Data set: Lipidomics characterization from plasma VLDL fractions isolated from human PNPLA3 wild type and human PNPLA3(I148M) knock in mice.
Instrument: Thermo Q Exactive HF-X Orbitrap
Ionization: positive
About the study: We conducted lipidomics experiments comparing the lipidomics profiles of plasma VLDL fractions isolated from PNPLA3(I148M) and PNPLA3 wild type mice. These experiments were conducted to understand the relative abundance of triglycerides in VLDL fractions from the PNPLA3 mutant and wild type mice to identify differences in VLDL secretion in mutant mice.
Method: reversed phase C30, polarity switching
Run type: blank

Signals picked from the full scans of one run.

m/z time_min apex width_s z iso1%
649.661 17.14 2.5e6 7 1 50
757.693 17.14 2.5e6 8 1 54
961.831 17.15 1.3e6 6 1 48
729.689 17.15 1.0e6 6 1 71
939.849 17.15 1.0e6 7 1 83
713.666 17.15 8.9e5 8 - -
209.176 17.22 1.4e6 477 - -
327.250 17.24 2.1e6 529 - -
371.277 17.25 8.0e5 294 - -
343.172 17.47 1.9e6 476 - -
522.507 17.47 1.0e6 120 - -
593.595 17.51 6.8e5 8 1 40
564.535 17.57 2.6e6 126 - -
704.635 17.60 3.0e6 372 - -
981.279 17.63 3.0e6 5 1 82
980.279 17.63 2.6e6 7 - -
961.831 17.68 2.1e6 7 1 71
939.849 17.68 2.1e6 7 1 72
723.601 17.76 1.4e7 375 1 49
703.630 17.76 6.9e6 627 - -
563.533 17.76 6.8e6 163 - -
533.541 17.78 3.0e6 143 1 37
676.603 17.78 1.0e6 7 1 47
503.494 17.78 8.6e5 214 - -
967.880 17.97 9.6e6 7 1 66
989.862 17.97 7.0e6 7 1 61
947.912 17.97 3.0e6 7 1 53
1055.944 17.97 1.3e6 7 1 69
1011.918 17.97 7.9e5 7 1 92
705.638 17.98 7.9e5 322 - -
517.509 18.08 1.0e6 118 - -
1054.297 18.14 2.5e6 7 1 100
714.688 18.15 5.7e5 7 1 57
697.662 18.17 5.7e5 10 - -
719.646 18.18 6.1e5 9 1 53
408.308 18.26 1.2e6 312 - -
760.666 18.26 1.1e6 246 - -
577.546 18.33 1.3e6 65 - -
1011.918 18.49 1.3e6 7 1 78
1026.932 18.49 8.6e5 7 1 102
967.881 18.50 1.9e7 7 1 67
989.862 18.50 1.1e7 8 1 72
947.912 18.50 3.9e6 7 1 67
1055.944 18.50 2.2e6 7 1 83
984.906 18.50 1.7e6 4 - -
1052.948 18.50 7.8e5 8 1 51
1051.949 18.50 6.0e5 7 - -
1266.132 18.56 7.2e6 6 1 84
1288.114 18.56 3.9e6 7 1 93
1246.163 18.56 1.5e6 7 1 87
1311.176 18.56 6.2e5 5 1 50
1283.159 18.57 2.3e6 8 1 87
1354.197 18.57 8.6e5 6 1 81
1128.317 18.59 2.3e6 5 1 100
537.526 18.63 1.2e6 78 - -
576.515 18.63 8.4e5 147 - -
550.539 18.68 9.3e5 130 1 55
554.533 18.68 7.1e5 57 1 50
596.579 18.68 6.2e5 162 - -
592.588 18.68 6.0e5 29 - -
536.523 18.69 3.5e6 76 - -
547.556 18.69 6.3e5 116 - -
211.155 18.73 1.9e6 631 - -
605.601 18.75 2.5e6 124 - -
271.151 18.82 2.5e6 523 - -
209.101 18.82 8.1e5 369 - -
532.528 18.86 7.4e5 76 - -
1202.335 18.95 1.9e6 5 1 112
606.604 19.00 1.5e6 133 - -
739.572 19.00 6.4e5 284 - -
273.167 19.14 7.9e5 711 - -
250.178 19.15 9.4e5 371 - -
591.565 19.18 1.0e7 74 1 38
732.617 19.18 5.7e5 6 1 48
721.585 19.20 1.3e6 261 1 62
700.605 19.20 1.1e6 23 - -
995.912 19.20 9.8e5 7 1 77
759.673 19.20 7.5e5 237 - -
1278.353 19.28 2.2e6 5 1 71
562.575 19.28 1.9e6 117 1 25
531.525 19.28 1.8e6 107 - -
1276.354 19.28 1.6e6 5 1 106
661.607 19.31 7.5e5 71 - -
634.635 19.40 2.0e6 115 - -
561.572 19.41 4.5e6 132 - -
285.131 19.53 8.6e5 338 - -
1350.373 19.56 1.1e6 5 1 128
633.632 19.57 3.6e6 113 - -
603.584 19.60 6.4e5 75 - -
582.564 19.71 9.1e5 58 - -
564.555 19.73 3.3e6 32 1 45
605.577 19.73 1.5e6 38 - -
1425.394 19.82 1.2e6 5 1 107
1424.392 19.82 8.2e5 6 - -
545.541 19.85 1.9e6 72 - -
255.106 19.90 6.1e5 31 - -
546.544 19.94 7.9e5 65 - -
310.235 19.97 6.1e5 222 - -
575.588 20.03 7.5e5 100 - -
1500.410 20.06 1.0e6 5 1 69
1499.411 20.06 6.5e5 5 - -
578.572 20.12 9.3e5 75 - -
1250.137 20.23 1.1e6 5 1 84
620.597 20.24 4.7e6 47 - -
880.718 20.32 1.4e6 6 1 59
255.156 20.35 5.7e5 222 - -
619.596 20.36 1.0e7 72 - -
590.606 20.36 2.4e6 122 - -
621.598 20.36 1.7e6 102 - -
689.638 20.36 6.8e5 55 1 60
663.669 20.36 6.2e5 119 - -
1565.413 20.40 9.4e5 6 1 103
1548.388 20.40 7.5e5 6 1 95
380.337 20.42 8.5e5 295 - -
560.560 20.45 9.1e5 83 - -
931.916 20.49 7.4e5 8 1 68
968.918 20.51 1.4e6 7 1 98
951.885 20.52 1.4e6 7 1 63
1250.137 20.52 8.4e5 6 1 95
652.642 20.53 5.8e5 182 - -
589.603 20.55 5.5e6 121 - -
559.556 20.61 2.4e6 99 - -
268.014 20.61 6.8e5 576 - -
661.663 20.62 4.2e6 125 - -
592.588 20.62 2.2e6 20 1 49
591.608 20.62 6.7e5 85 - -
565.537 20.64 1.5e6 268 - -
610.595 20.64 8.9e5 73 - -
271.227 20.64 5.9e5 44 - -
794.723 20.66 8.3e5 10 1 66
820.740 20.71 7.0e5 14 1 78
631.614 20.72 7.0e5 110 1 52
1250.137 20.75 1.7e6 7 1 106
1267.162 20.75 1.0e6 8 1 95
1230.168 20.75 6.0e5 4 1 67
634.611 20.76 6.6e5 23 - -
898.786 20.81 7.0e5 13 1 78
662.666 20.82 2.2e6 113 - -
633.607 20.82 1.2e6 23 - -
281.122 20.87 5.7e5 27 - -
1071.939 20.92 6.3e5 166 - -
808.739 20.94 6.9e5 13 1 66
700.633 20.95 1.7e6 5 - -
785.689 20.95 8.5e5 90 - -
573.572 20.97 1.9e6 70 - -
1282.903 21.01 6.9e5 7 1 73
851.681 21.04 1.9e6 7 1 61
645.631 21.08 5.8e5 112 - -
900.802 21.13 1.5e6 6 1 67
796.739 21.17 1.1e6 7 1 59
822.754 21.18 1.0e6 10 1 58
874.786 21.18 8.8e5 6 1 47
603.618 21.18 8.3e5 96 - -
647.627 21.20 8.3e6 77 1 54
848.770 21.20 1.2e6 7 1 61
574.575 21.20 8.6e5 49 - -
240.115 21.20 6.6e5 222 - -
631.649 21.21 8.5e5 73 - -
717.669 21.30 6.2e5 74 - -
785.677 21.31 1.4e6 10 - -
594.571 21.33 7.3e5 84 - -
876.759 21.34 6.2e5 99 - -
620.617 21.37 1.6e6 11 1 41
322.295 21.39 3.5e6 382 - -
638.627 21.39 1.2e6 123 1 36
836.771 21.39 6.4e5 15 - -
859.761 21.39 6.2e5 278 - -
690.697 21.40 2.5e6 110 1 31
745.699 21.40 6.7e5 77 - -
810.754 21.42 7.8e5 7 - -
968.883 21.43 1.2e6 175 1 30
588.591 21.43 1.0e6 43 - -
659.645 21.43 7.0e5 106 - -
624.611 21.43 5.9e5 191 - -
617.634 21.44 5.4e6 128 1 45
815.815 21.44 1.1e6 140 - -
680.673 21.44 5.7e5 93 - -
799.650 21.49 6.0e5 7 - -
902.818 21.52 3.8e6 5 1 60
689.694 21.53 4.0e6 136 - -
593.569 21.53 1.7e6 233 - -
234.097 21.53 9.3e5 1045 - -
876.802 21.55 1.8e6 6 1 52
850.786 21.60 1.7e6 9 1 51
723.512 21.60 7.1e5 65 - -
687.676 21.60 6.5e5 71 - -
237.171 21.60 6.5e5 488 - -
587.588 21.62 2.3e6 99 - -
775.794 21.62 6.5e5 126 - -
661.639 21.63 9.4e5 18 - -
824.771 21.65 1.6e6 6 1 65
647.673 21.65 7.1e5 85 - -
899.892 21.72 5.9e5 30 - -
694.689 21.73 8.6e5 128 - -
667.662 21.75 8.2e5 239 - -
713.656 21.78 8.0e5 137 - -
659.680 21.78 6.5e5 132 - -
244.191 21.79 8.2e5 371 - -
254.094 21.82 8.2e5 345 - -
747.523 21.86 6.7e5 350 - -
1024.048 21.88 5.8e5 33 - -
718.728 21.92 2.2e6 134 - -
706.696 21.92 8.1e5 141 - -
1100.090 21.92 6.1e5 4 - -
675.659 21.94 6.2e6 75 1 57
666.658 21.94 2.2e6 335 - -
943.917 21.94 7.5e5 17 - -
639.583 21.94 7.3e5 209 - -
788.787 21.95 9.2e5 164 - -
601.603 21.96 2.0e6 44 1 38
717.725 21.98 3.9e6 139 - -
265.091 21.98 6.4e5 278 - -
789.785 21.99 8.4e5 103 - -
685.624 22.01 1.4e7 321 - -
741.759 22.01 1.1e6 98 - -
999.979 22.01 1.0e6 122 - -
1286.933 22.01 6.6e5 17 - -
904.832 22.01 6.2e5 9 - -
643.650 22.02 1.5e6 152 1 49
224.813 22.02 5.9e5 58 - -
678.665 22.04 6.6e5 217 - -
878.817 22.04 6.3e5 10 - -
985.998 22.04 6.1e5 6 - -
943.979 22.04 6.0e5 34 - -
687.711 22.04 5.8e5 124 - -
646.669 22.09 2.3e6 142 - -
537.506 22.09 1.7e6 313 - -
239.127 22.09 1.1e6 396 - -
277.128 22.09 7.8e5 668 - -
566.540 22.11 7.6e5 221 - -
852.802 22.11 7.6e5 11 - -
381.149 22.12 6.0e5 272 - -
352.321 22.14 7.3e5 308 - -
747.762 22.17 6.0e5 110 - -
718.647 22.18 1.3e6 150 - -
622.603 22.18 8.1e5 140 - -
762.757 22.18 6.1e5 37 - -
645.665 22.19 4.9e6 139 - -
760.755 22.19 1.2e6 125 - -
719.731 22.19 7.6e5 79 - -
816.818 22.19 7.3e5 138 - -
615.619 22.21 1.8e6 136 - -
671.681 22.21 1.1e6 120 - -
966.979 22.21 7.0e5 237 - -
1054.102 22.21 6.3e5 10 - -
667.614 22.22 3.2e6 300 - -
637.624 22.22 7.3e5 202 - -
722.721 22.27 7.6e5 122 - -
761.754 22.28 9.9e5 114 - -
803.824 22.28 5.8e5 45 - -
955.011 22.30 6.1e5 9 - -
686.628 22.31 7.5e6 314 - -
673.697 22.31 4.0e6 158 - -
813.853 22.31 2.5e6 212 - -
1125.144 22.31 6.4e5 86 - -
857.880 22.32 2.5e6 174 - -
913.944 22.32 1.7e6 211 - -
702.650 22.34 1.3e6 274 - -
391.284 22.34 1.0e6 270 - -
715.708 22.35 6.2e5 80 - -
283.080 22.35 6.0e5 127 - -
759.753 22.38 2.0e6 229 - -
616.622 22.38 8.8e5 112 - -
1057.046 22.40 9.6e5 100 - -
327.008 22.41 1.0e6 309 - -
253.091 22.44 7.3e6 486 - -
870.919 22.44 8.9e5 75 - -
983.875 22.45 8.0e6 298 1 69
785.822 22.45 3.8e6 139 - -
745.756 22.45 3.6e6 153 1 56
665.655 22.45 3.2e6 380 - -
657.593 22.45 2.8e6 298 - -
829.849 22.45 2.8e6 151 - -
228.196 22.45 2.7e6 496 - -
438.379 22.45 2.2e6 703 - -
674.700 22.45 2.2e6 127 1 29
684.612 22.45 2.0e6 272 - -
927.920 22.45 1.2e6 125 - -
699.713 22.45 1.0e6 146 - -
957.966 22.45 9.4e5 35 - -
268.110 22.45 9.2e5 264 - -
727.744 22.45 8.7e5 153 - -
967.985 22.45 8.1e5 122 - -
783.806 22.45 7.5e5 180 - -
538.509 22.45 7.5e5 69 - -
756.779 22.45 7.1e5 56 - -
887.916 22.45 6.9e5 158 - -
811.837 22.45 6.8e5 69 - -
868.903 22.45 6.3e5 15 - -
729.759 22.47 2.9e6 191 - -
773.787 22.47 2.8e6 159 1 58
1154.153 22.47 8.7e5 179 - -
1000.983 22.47 7.7e5 75 - -
479.482 22.47 6.7e5 77 - -
703.689 22.48 4.8e6 89 - -
339.139 22.48 8.6e5 224 - -
844.850 22.48 8.5e5 70 - -
393.320 22.48 7.5e5 194 - -
985.998 22.48 7.2e5 27 - -
211.096 22.48 7.1e5 303 - -
704.691 22.53 2.7e6 58 - -
1012.016 22.53 1.9e6 201 1 61
1035.078 22.53 7.9e5 116 - -
630.638 22.53 7.2e5 31 - -
1015.992 22.53 5.8e5 12 - -
1069.083 22.54 1.1e6 102 - -
915.948 22.54 7.6e5 77 - -
719.650 22.54 7.4e5 76 - -
983.982 22.56 1.7e6 209 - -
755.775 22.56 1.1e6 49 - -
288.253 22.56 9.7e5 248 - -
871.877 22.56 6.9e5 61 - -
717.614 22.56 6.6e5 149 - -
1052.077 22.56 5.9e5 35 - -
701.619 22.57 3.0e7 298 1 48
422.341 22.57 2.6e6 298 - -
908.976 22.57 2.3e6 238 - -
801.818 22.57 2.2e6 167 - -
730.762 22.57 1.7e6 149 - -
629.635 22.57 1.5e6 84 - -
384.326 22.57 9.9e5 239 - -
303.180 22.57 8.2e5 170 - -
1155.155 22.57 7.8e5 62 - -
845.849 22.57 7.4e5 111 - -
787.829 22.57 6.8e5 93 - -
815.859 22.57 6.8e5 114 - -
943.979 22.57 6.5e5 11 - -
734.726 22.57 6.3e5 119 - -
658.669 22.57 6.3e5 48 - -
681.651 22.58 1.2e7 330 - -
881.949 22.58 1.4e6 212 - -
970.008 22.58 1.1e6 113 - -
1028.011 22.58 1.1e6 68 - -
367.325 22.58 8.6e5 88 - -
928.926 22.58 8.6e5 57 1 82
672.685 22.58 6.2e5 138 - -
700.716 22.58 6.0e5 104 - -
965.040 22.60 2.5e6 219 - -
1023.040 22.60 7.3e5 35 - -
705.691 22.61 1.4e6 166 - -
1096.111 22.61 1.2e6 193 - -
842.888 22.61 1.0e6 187 - -
423.345 22.61 1.0e6 251 - -
713.728 22.61 8.7e5 61 - -
1072.056 22.61 8.5e5 9 - -
498.400 22.61 6.7e5 219 - -
702.731 22.63 1.7e6 139 - -
830.853 22.63 1.4e6 182 - -
984.987 22.63 1.4e6 180 - -
733.723 22.63 1.2e6 151 - -
925.977 22.64 1.2e6 212 - -
786.825 22.66 2.0e6 131 - -
963.906 22.66 1.3e6 273 - -
1029.015 22.66 8.8e5 97 - -
650.634 22.66 7.3e5 76 - -
873.879 22.66 7.1e5 100 - -
778.784 22.66 6.0e5 42 - -
880.833 22.66 5.9e5 10 - -
535.546 22.66 5.8e5 34 - -
267.106 22.67 8.3e6 404 - -
701.728 22.67 3.3e6 158 - -
666.602 22.67 1.6e6 210 - -
1071.060 22.67 1.5e6 198 - -
1068.080 22.67 1.4e6 206 - -
493.473 22.67 1.1e6 271 1 36
685.695 22.67 9.6e5 140 - -
1063.109 22.67 5.9e5 35 - -
757.791 22.69 2.7e6 216 - -
880.944 22.69 1.9e6 228 - -
955.952 22.69 1.7e6 209 - -
817.817 22.69 8.2e5 125 1 65
1026.068 22.69 7.3e5 55 - -
787.783 22.70 1.5e6 146 - -
971.948 22.70 8.3e5 146 - -
939.012 22.70 7.3e5 208 - -
1042.023 22.73 1.6e6 191 - -
758.794 22.73 1.6e6 210 - -
1099.091 22.73 1.3e6 187 - -
1036.080 22.73 6.4e5 82 - -
802.822 22.74 1.5e6 159 - -
914.948 22.74 1.3e6 135 - -
663.641 22.74 9.0e5 192 - -
1140.135 22.74 6.8e5 47 - -
336.311 22.76 7.0e5 261 - -
855.863 22.76 5.7e5 19 - -
339.345 22.77 6.3e5 274 - -
954.008 22.79 1.1e6 138 - -
942.979 22.79 1.0e6 133 - -
971.010 22.79 8.3e5 129 - -
843.891 22.79 6.2e5 67 - -
227.175 22.79 5.9e5 54 - -
226.180 22.80 9.4e5 307 - -
1037.092 22.80 8.1e5 49 - -
474.390 22.80 7.5e5 348 - -
1079.103 22.80 5.8e5 5 - -
981.033 22.82 1.1e6 41 - -
901.907 22.82 7.2e5 107 - -
938.948 22.83 6.8e5 56 - -
926.979 22.84 7.2e5 162 - -
435.456 22.84 7.2e5 228 - -
